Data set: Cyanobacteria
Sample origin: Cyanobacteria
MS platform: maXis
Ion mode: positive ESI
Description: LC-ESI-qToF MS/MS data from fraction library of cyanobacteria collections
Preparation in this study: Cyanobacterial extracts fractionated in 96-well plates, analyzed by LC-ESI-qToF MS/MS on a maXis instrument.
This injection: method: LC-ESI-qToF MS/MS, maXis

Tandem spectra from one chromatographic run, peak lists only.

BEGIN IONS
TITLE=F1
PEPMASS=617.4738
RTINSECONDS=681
614.335 999
206.106 759
615.483 746
534.418 733
279.155 708
311.312 658
181.093 645
221.114 645
257.070 645
371.237 645
581.479 645
615.327 645
325.205 633
615.417 633
261.186 620
363.300 620
508.579 620
108.089 607
285.300 607
538.517 607
137.129 582
194.122 582
147.080 556
319.182 556
534.333 556
566.899 556
279.186 544
292.195 544
END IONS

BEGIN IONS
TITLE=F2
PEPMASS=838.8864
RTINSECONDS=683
226.949 999
566.888 410
430.910 312
702.859 276
362.922 230
634.868 203
498.894 113
770.859 105
244.947 101
420.828 82
446.894 79
836.763 79
700.964 78
404.901 76
672.829 74
415.782 71
463.205 71
522.619 70
775.008 70
158.879 68
295.125 68
464.208 68
90.882 67
173.076 67
421.213 67
623.485 67
257.076 65
312.103 65
END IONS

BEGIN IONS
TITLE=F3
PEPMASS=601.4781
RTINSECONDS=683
362.928 999
226.953 952
598.465 826
158.964 724
447.258 693
294.934 661
430.908 622
599.458 543
345.236 511
265.966 488
350.024 440
189.960 417
311.316 401
547.343 401
343.232 386
469.328 377
424.963 370
471.371 370
279.197 354
430.946 354
503.314 354
401.937 346
329.212 338
598.669 338
213.067 331
327.967 331
346.235 322
321.147 315
END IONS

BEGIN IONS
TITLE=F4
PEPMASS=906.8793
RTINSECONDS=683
226.949 999
430.905 403
903.561 254
634.876 232
362.926 222
566.883 185
594.285 167
872.567 161
500.910 136
904.552 132
702.862 130
575.271 126
498.899 118
663.302 116
494.557 112
259.966 100
547.286 98
864.784 98
129.983 96
631.877 96
122.092 92
499.894 92
499.374 90
744.942 90
673.887 85
693.826 85
294.934 83
738.935 83
END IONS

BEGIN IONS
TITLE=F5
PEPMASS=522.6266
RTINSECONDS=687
520.577 999
388.853 706
270.315 644
320.866 598
520.476 486
464.514 382
520.320 359
520.417 332
455.319 320
456.842 308
331.844 297
519.411 297
271.325 293
465.539 293
417.747 266
330.848 251
385.181 224
314.966 216
517.480 216
500.344 208
220.189 201
246.161 201
154.191 197
216.917 197
323.039 197
378.302 197
437.413 197
186.893 193
END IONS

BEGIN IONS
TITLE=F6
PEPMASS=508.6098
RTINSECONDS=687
470.356 999
469.327 841
110.910 802
372.169 775
200.102 749
371.163 723
439.152 696
407.185 670
319.116 657
438.021 657
226.956 631
474.989 591
263.254 578
398.234 578
459.233 578
425.327 565
417.242 552
222.906 539
224.069 539
330.106 539
440.127 539
184.885 512
429.243 512
442.285 512
490.001 512
505.340 512
301.172 500
306.891 500
END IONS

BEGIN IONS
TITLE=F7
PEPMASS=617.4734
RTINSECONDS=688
614.969 999
615.444 914
615.349 886
498.910 844
615.582 788
376.253 718
359.277 689
408.286 689
584.378 689
309.217 676
135.042 647
335.252 647
583.417 647
175.144 633
313.276 633
95.083 619
358.206 605
336.932 577
361.236 577
158.958 563
226.955 563
321.199 563
394.260 563
430.940 563
569.478 563
614.450 563
279.164 549
351.215 549
END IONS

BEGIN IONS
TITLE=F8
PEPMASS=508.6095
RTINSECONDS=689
469.322 999
437.242 966
265.166 900
471.805 769
373.162 753
441.301 737
188.100 720
357.193 720
284.293 688
439.154 671
469.383 655
504.830 655
270.249 639
506.372 639
240.967 622
467.371 622
470.323 622
256.302 606
490.441 606
363.665 589
502.713 589
463.121 573
505.397 573
505.525 573
505.347 507
506.538 409
END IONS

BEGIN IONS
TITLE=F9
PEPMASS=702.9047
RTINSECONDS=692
226.951 999
430.909 768
158.963 406
699.981 343
699.484 330
698.977 292
362.927 258
701.388 183
498.901 172
566.884 171
698.491 116
217.934 106
160.966 99
163.071 94
700.537 92
307.140 90
432.923 87
457.755 87
345.167 84
497.108 80
294.935 79
381.263 75
570.425 75
701.301 75
224.810 73
424.766 72
385.315 70
431.927 70
END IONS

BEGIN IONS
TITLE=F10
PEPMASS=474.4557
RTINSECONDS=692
471.334 999
200.952 765
408.119 703
242.929 629
333.727 629
427.128 592
132.058 555
336.914 555
132.984 543
441.257 543
259.078 493
335.153 493
185.889 481
371.245 481
457.394 469
251.039 457
302.238 457
433.192 457
371.156 444
428.412 432
472.479 432
END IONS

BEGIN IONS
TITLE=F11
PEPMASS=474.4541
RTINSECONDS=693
471.333 999
200.954 953
231.100 655
251.040 586
472.423 586
226.953 505
428.166 505
165.052 482
336.945 482
173.076 460
420.246 460
270.972 448
158.967 436
472.513 425
165.072 414
269.852 414
472.470 414
305.020 402
441.709 402
459.264 402
460.361 402
472.315 356
END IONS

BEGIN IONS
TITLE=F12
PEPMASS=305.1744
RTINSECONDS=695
303.145 999
128.970 775
136.052 775
235.123 706
303.097 689
158.105 672
277.140 672
191.215 655
303.216 655
END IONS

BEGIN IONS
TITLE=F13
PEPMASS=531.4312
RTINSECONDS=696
226.947 999
279.190 563
529.440 188
529.370 181
362.917 172
301.174 169
275.195 162
158.968 150
363.158 146
487.394 146
529.815 143
188.094 140
324.043 140
444.697 140
528.424 140
276.199 137
475.346 134
529.309 134
186.082 130
107.086 127
227.953 127
529.552 127
352.819 121
432.145 121
488.330 118
491.061 115
502.720 111
END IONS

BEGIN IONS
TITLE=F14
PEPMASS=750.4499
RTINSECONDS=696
709.375 999
710.384 608
711.383 457
712.376 273
746.841 224
748.851 180
226.950 160
570.378 100
747.525 100
107.971 93
653.782 89
747.727 86
495.559 84
678.541 82
301.184 80
375.244 80
158.970 78
618.911 78
634.882 78
656.920 76
694.349 76
224.041 75
505.193 75
412.910 73
614.350 73
122.094 71
732.738 71
748.325 71
END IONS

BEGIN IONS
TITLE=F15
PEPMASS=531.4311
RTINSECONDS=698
226.949 999
529.313 301
529.815 243
158.965 173
279.189 150
399.368 122
529.266 119
529.500 112
430.899 109
529.358 103
398.355 97
495.832 90
525.969 87
345.212 84
445.365 83
261.776 81
123.017 80
111.115 78
114.088 78
209.181 77
340.679 75
70.927 72
347.253 72
192.995 71
420.238 69
459.931 66
397.026 65
462.106 65
END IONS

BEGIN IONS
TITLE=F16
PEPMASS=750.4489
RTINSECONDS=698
709.380 999
710.384 543
711.380 399
712.382 220
693.342 82
713.409 75
226.946 74
746.851 62
494.562 60
362.930 56
747.846 55
176.061 51
158.968 48
695.345 46
748.909 45
655.311 44
252.883 41
327.121 41
294.941 41
159.965 40
223.140 40
154.082 39
694.349 37
746.583 37
441.267 36
305.205 36
734.383 36
329.241 35
END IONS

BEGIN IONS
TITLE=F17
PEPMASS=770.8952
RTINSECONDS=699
226.952 999
498.902 486
430.914 382
634.881 296
362.929 288
767.540 170
158.963 159
566.897 118
702.850 107
295.089 105
557.440 105
737.544 99
499.901 95
768.612 94
149.123 92
595.365 88
473.084 86
529.437 86
363.931 84
427.217 82
602.355 82
252.237 80
262.135 80
267.075 80
768.502 80
327.119 79
567.892 79
430.270 77
END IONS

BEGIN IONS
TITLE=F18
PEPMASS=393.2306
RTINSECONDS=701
226.952 999
120.991 807
390.172 712
327.197 684
391.325 615
103.049 602
149.025 575
279.159 575
119.975 506
158.964 465
390.369 369
END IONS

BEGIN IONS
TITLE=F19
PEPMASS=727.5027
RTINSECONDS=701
685.434 999
725.555 763
226.949 600
347.213 521
724.509 368
686.436 350
659.434 316
252.884 285
589.532 285
589.485 267
229.108 258
256.962 254
590.475 232
680.021 232
686.519 232
555.233 228
399.248 224
456.845 224
698.468 224
161.017 219
348.211 219
590.523 210
382.205 197
506.213 197
549.326 197
595.452 197
281.932 193
494.575 180
END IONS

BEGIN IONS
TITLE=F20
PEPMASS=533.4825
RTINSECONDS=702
226.947 999
362.927 217
531.390 188
311.926 166
400.902 160
496.577 160
281.294 150
200.144 147
301.202 144
279.185 140
90.971 137
184.887 137
450.187 137
487.316 137
353.351 134
530.308 134
228.957 128
469.796 128
530.379 128
530.806 128
531.535 128
531.287 124
453.793 121
197.969 118
488.815 118
530.489 118
426.804 115
497.043 115
END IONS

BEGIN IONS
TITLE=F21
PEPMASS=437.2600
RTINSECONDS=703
211.137 999
115.075 967
320.868 745
226.956 729
299.350 714
349.177 714
362.239 714
232.895 682
173.071 634
184.888 634
406.710 634
344.322 618
209.051 587
301.174 571
372.166 571
398.197 571
435.283 571
252.882 555
337.406 555
357.155 555
END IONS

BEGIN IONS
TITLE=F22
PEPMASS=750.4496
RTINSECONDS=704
709.382 999
711.380 541
710.386 498
712.384 234
693.344 76
713.385 31
226.950 30
695.349 28
655.324 18
362.926 17
331.137 15
656.328 14
158.964 14
748.623 13
696.352 13
747.851 13
746.857 12
580.932 12
441.292 12
423.325 12
711.058 11
280.873 11
524.219 11
709.171 11
310.821 11
694.350 11
316.242 10
631.417 10
END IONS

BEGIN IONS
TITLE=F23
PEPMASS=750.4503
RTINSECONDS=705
709.381 999
711.381 491
710.384 367
712.383 182
713.384 41
693.346 13
END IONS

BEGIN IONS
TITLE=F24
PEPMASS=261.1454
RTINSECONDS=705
259.112 999
236.171 825
259.174 682
130.080 619
END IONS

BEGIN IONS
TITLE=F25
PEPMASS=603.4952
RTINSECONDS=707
226.950 999
291.189 752
305.246 561
284.849 552
199.101 504
159.973 495
129.983 466
363.270 466
195.116 447
352.850 447
500.047 447
362.921 438
298.318 419
265.959 409
435.183 400
353.317 390
437.154 390
161.095 381
201.046 381
295.954 381
123.046 371
158.960 371
552.286 371
197.984 362
352.323 362
369.204 362
600.503 362
198.952 352
END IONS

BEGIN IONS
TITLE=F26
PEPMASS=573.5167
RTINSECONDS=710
570.313 999
571.422 693
439.146 655
437.241 541
571.320 471
437.148 452
571.479 420
570.389 388
569.851 350
144.074 344
276.153 337
507.140 337
266.963 331
207.210 312
571.263 312
372.953 305
283.276 299
442.149 299
226.950 293
239.233 293
440.159 286
526.421 286
471.389 280
570.725 280
571.624 280
504.198 274
570.061 274
141.051 267
END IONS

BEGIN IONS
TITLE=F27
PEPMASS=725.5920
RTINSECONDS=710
685.434 999
686.433 448
184.887 274
226.949 204
252.877 204
320.865 201
721.505 182
232.093 176
199.050 165
723.493 162
677.064 157
369.026 154
311.291 146
265.953 140
690.460 140
91.072 132
659.213 132
315.219 126
623.296 126
657.374 126
723.581 126
255.057 123
549.413 123
527.481 120
234.010 118
347.171 118
687.472 118
216.919 115
END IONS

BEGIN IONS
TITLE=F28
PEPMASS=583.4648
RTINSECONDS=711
279.193 999
327.227 197
280.194 192
580.638 186
581.369 179
328.229 94
281.196 91
282.315 86
158.963 82
243.941 65
581.644 64
254.285 62
580.392 61
226.953 59
536.583 57
227.953 56
362.924 54
236.184 51
403.150 48
581.956 48
173.145 47
250.940 46
379.912 46
294.943 44
135.051 43
174.996 43
311.306 43
553.893 43
END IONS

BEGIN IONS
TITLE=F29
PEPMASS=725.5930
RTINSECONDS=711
685.442 999
686.437 567
226.951 308
723.500 234
430.918 222
657.377 213
262.260 197
335.224 176
508.572 173
320.864 167
556.908 163
301.106 154
173.156 151
421.783 145
574.471 145
231.197 142
374.313 142
255.166 139
401.210 139
524.807 139
169.021 136
352.907 136
525.816 136
678.549 136
342.187 133
489.331 130
354.332 126
605.896 126
END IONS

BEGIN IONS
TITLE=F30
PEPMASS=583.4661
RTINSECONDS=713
279.193 999
280.198 217
580.637 123
581.643 123
226.951 116
327.230 97
379.916 69
243.942 61
328.231 59
282.320 48
581.427 47
158.964 46
430.913 44
281.196 40
310.917 38
282.290 37
362.926 35
244.926 35
306.141 35
363.916 35
544.611 35
270.973 33
515.755 33
581.547 33
447.904 33
551.329 32
377.191 32
539.338 32
END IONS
